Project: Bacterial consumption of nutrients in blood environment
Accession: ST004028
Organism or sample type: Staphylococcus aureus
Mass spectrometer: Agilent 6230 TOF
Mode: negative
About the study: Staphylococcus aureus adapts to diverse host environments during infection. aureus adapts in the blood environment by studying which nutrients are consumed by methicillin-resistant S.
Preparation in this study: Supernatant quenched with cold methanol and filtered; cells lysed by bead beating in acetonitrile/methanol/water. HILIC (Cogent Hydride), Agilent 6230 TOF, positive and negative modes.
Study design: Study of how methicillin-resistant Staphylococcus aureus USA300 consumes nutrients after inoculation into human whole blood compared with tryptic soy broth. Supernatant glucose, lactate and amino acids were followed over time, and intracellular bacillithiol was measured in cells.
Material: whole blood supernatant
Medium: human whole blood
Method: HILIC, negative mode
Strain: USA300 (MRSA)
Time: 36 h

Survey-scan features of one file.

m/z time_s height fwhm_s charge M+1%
168.989 219 6.9e3 7 - -
181.947 219 6.8e3 42 - -
164.006 219 6.5e3 38 - -
699.475 219 6.2e3 42 - -
268.902 220 8.1e3 37 - -
242.940 220 7.0e3 14 - -
235.957 221 3.3e4 42 - -
111.876 221 1.0e4 7 - -
203.964 221 8.4e3 100 - -
578.285 221 7.0e3 12 - -
296.972 221 6.2e3 10 - -
254.921 222 1.3e4 17 - -
94.924 222 1.0e4 79 - -
338.901 222 7.8e3 11 - -
304.921 222 7.2e3 39 - -
500.283 222 6.4e3 7 - -
336.897 223 2.2e4 8 - -
480.308 223 1.3e4 14 1 31
236.925 223 1.3e4 14 - -
224.044 223 7.4e3 15 - -
322.910 223 6.2e3 35 - -
737.454 225 1.9e4 53 1 50
264.968 225 9.5e3 17 - -
201.049 225 7.3e3 29 - -
273.937 225 6.4e3 11 - -
578.381 225 6.3e3 28 - -
303.921 226 3.3e4 77 - -
321.914 226 2.6e4 47 - -
136.884 226 2.6e4 18 - -
215.922 226 1.7e4 77 - -
225.059 226 1.4e4 14 - -
317.027 226 1.2e4 19 - -
633.325 226 1.2e4 36 - -
243.041 226 9.9e3 15 - -
478.293 226 9.8e3 15 1 38
174.977 226 8.1e3 9 - -
627.552 226 6.6e3 46 - -
299.149 226 6.3e3 40 - -
279.912 226 6.2e3 18 - -
259.930 226 6.2e3 11 - -
